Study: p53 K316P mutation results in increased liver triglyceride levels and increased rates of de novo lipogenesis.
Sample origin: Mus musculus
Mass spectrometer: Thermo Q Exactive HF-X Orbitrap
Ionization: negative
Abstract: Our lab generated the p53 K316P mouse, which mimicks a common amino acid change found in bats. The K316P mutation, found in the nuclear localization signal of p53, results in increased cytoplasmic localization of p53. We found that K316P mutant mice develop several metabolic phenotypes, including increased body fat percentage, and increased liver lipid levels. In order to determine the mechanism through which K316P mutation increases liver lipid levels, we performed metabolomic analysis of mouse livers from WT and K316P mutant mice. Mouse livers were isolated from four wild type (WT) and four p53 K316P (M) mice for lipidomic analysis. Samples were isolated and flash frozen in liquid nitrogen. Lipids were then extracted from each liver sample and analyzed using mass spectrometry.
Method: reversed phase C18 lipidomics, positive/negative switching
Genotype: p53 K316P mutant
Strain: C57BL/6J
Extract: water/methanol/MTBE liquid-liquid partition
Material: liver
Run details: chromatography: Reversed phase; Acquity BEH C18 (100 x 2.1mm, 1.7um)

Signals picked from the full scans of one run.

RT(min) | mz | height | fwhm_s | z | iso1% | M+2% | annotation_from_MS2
9.01 | 832.5151 | 3.1e6 | 13 | - | - | - |
9.01 | 719.4669 | 2.3e6 | 12 | 1 | 43 | - |
9.01 | 1612.0572 | 1.1e6 | 11 | - | - | - |
9.03 | 857.5201 | 1.5e8 | 8 | 1 | 49 | 16 |
9.03 | 850.5621 | 1.4e8 | 8 | 1 | 51 | 16 |
9.03 | 790.5410 | 4.7e7 | 8 | 1 | 49 | 13 |
9.03 | 1606.1071 | 7.3e6 | 7 | 1 | 101 | 52 |
9.03 | 1656.1256 | 5.5e6 | 7 | 1 | 97 | 61 |
9.03 | 1663.0825 | 4.6e6 | 8 | 1 | 94 | 54 |
9.03 | 1613.0636 | 3.3e6 | 8 | 1 | 104 | - |
9.03 | 918.5503 | 2.0e6 | 9 | 1 | 60 | - |
9.03 | 925.5071 | 1.6e6 | 9 | 1 | 40 | - |
9.03 | 1717.0483 | 1.1e6 | 7 | - | - | - |
9.05 | 800.5462 | 9.2e7 | 11 | 1 | 48 | 13 | C42H78NO8P [M+HCOO]-
9.05 | 740.5249 | 3.5e7 | 11 | 1 | 42 | 12 | C41H76NO8P [M-H]-
9.05 | 1556.0914 | 2.6e6 | 9 | 1 | 123 | 55 |
9.05 | 1542.0541 | 2.5e6 | 12 | 1 | 81 | - |
9.05 | 862.5636 | 2.3e6 | 8 | 1 | 48 | - |
9.05 | 1689.0977 | 2.2e6 | 5 | 1 | 101 | - |
9.07 | 883.5354 | 9.0e7 | 8 | 1 | 53 | 15 | PI 38:5, C47H81O13P [M-H]-
9.07 | 1639.0799 | 2.4e6 | 8 | 1 | 92 | - |
9.07 | 218.7277 | 1.3e6 | 17 | - | - | - |
9.07 | 951.5225 | 1.2e6 | 5 | - | - | - |
9.07 | 1630.1059 | 1.2e6 | 9 | 1 | 128 | - |
9.10 | 736.4934 | 5.5e7 | 7 | 1 | 46 | 12 |
9.10 | 824.5464 | 4.3e7 | 7 | 1 | 48 | - |
9.10 | 764.5245 | 1.4e7 | 7 | 1 | 49 | - |
9.10 | 1492.0394 | 2.7e6 | 5 | 1 | 88 | 60 |
9.10 | 1580.0906 | 2.4e6 | 7 | 1 | 98 | - |
9.10 | 1516.0380 | 2.3e6 | 5 | 1 | 90 | 78 |
9.10 | 804.4810 | 2.0e6 | 5 | - | - | - |
9.10 | 868.5334 | 1.3e6 | 11 | - | - | - |
9.12 | 760.4934 | 1.7e7 | 7 | 1 | 49 | - |
9.12 | 847.5507 | 1.0e6 | 7 | - | - | - |
9.14 | 909.5506 | 1.1e6 | 9 | 1 | 71 | - |
9.16 | 823.5514 | 3.6e6 | 7 | - | - | - |
9.16 | 769.5034 | 3.5e6 | 7 | 1 | 39 | - |
9.16 | 1582.1057 | 2.9e6 | 9 | 1 | 95 | 48 |
9.16 | 1632.1198 | 1.8e6 | 7 | 1 | 103 | 51 |
9.19 | 766.5406 | 6.8e7 | 7 | 1 | 46 | 13 |
